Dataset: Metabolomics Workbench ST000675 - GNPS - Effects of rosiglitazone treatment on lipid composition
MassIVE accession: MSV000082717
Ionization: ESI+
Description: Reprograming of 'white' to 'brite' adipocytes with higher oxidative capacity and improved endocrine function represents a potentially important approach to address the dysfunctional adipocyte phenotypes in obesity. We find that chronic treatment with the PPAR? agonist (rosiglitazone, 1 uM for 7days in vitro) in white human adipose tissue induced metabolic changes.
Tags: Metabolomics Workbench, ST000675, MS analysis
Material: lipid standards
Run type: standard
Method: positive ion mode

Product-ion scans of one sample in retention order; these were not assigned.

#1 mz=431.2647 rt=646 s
#mz,Intensity
88.115,51
102.128,19
326.971,31
371.164,11
378.908,31
378.921,100
395.950,11
413.966,17
431.262,33

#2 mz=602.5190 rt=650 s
#mz,Intensity
88.113,74
525.210,3
537.250,3
602.523,100

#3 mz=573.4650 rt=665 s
#mz,Intensity
88.114,7
253.980,14
513.194,4
513.252,4
522.287,24
556.330,12
573.470,100

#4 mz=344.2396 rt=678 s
#mz,Intensity
98.985,17
174.991,11
215.024,6
251.002,15
251.049,6
327.009,29
327.079,100
327.204,8

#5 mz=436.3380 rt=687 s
#mz,Intensity
88.114,11
149.023,25
213.933,3
271.977,6
375.960,11
391.279,12
391.288,14
436.339,100

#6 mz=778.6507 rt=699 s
#mz,Intensity
116.144,8
221.049,21
237.044,5
461.295,8
473.329,28
489.327,4
491.341,7
743.623,100
761.638,14

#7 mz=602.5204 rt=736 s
#mz,Intensity
88.113,69
602.519,100

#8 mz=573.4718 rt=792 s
#mz,Intensity
59.062,17
253.984,4
573.467,100

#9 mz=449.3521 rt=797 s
#mz,Intensity
59.062,100

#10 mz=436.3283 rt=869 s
#mz,Intensity
149.023,59
167.032,10
271.973,35
279.158,8
376.003,39
391.289,100

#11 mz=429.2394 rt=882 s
#mz,Intensity
88.113,7
102.126,4
368.922,3
385.010,11
429.244,100

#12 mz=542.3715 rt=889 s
#mz,Intensity
196.967,7
222.992,14
225.005,39
235.030,19
253.029,10
477.296,7
507.333,100
542.371,87
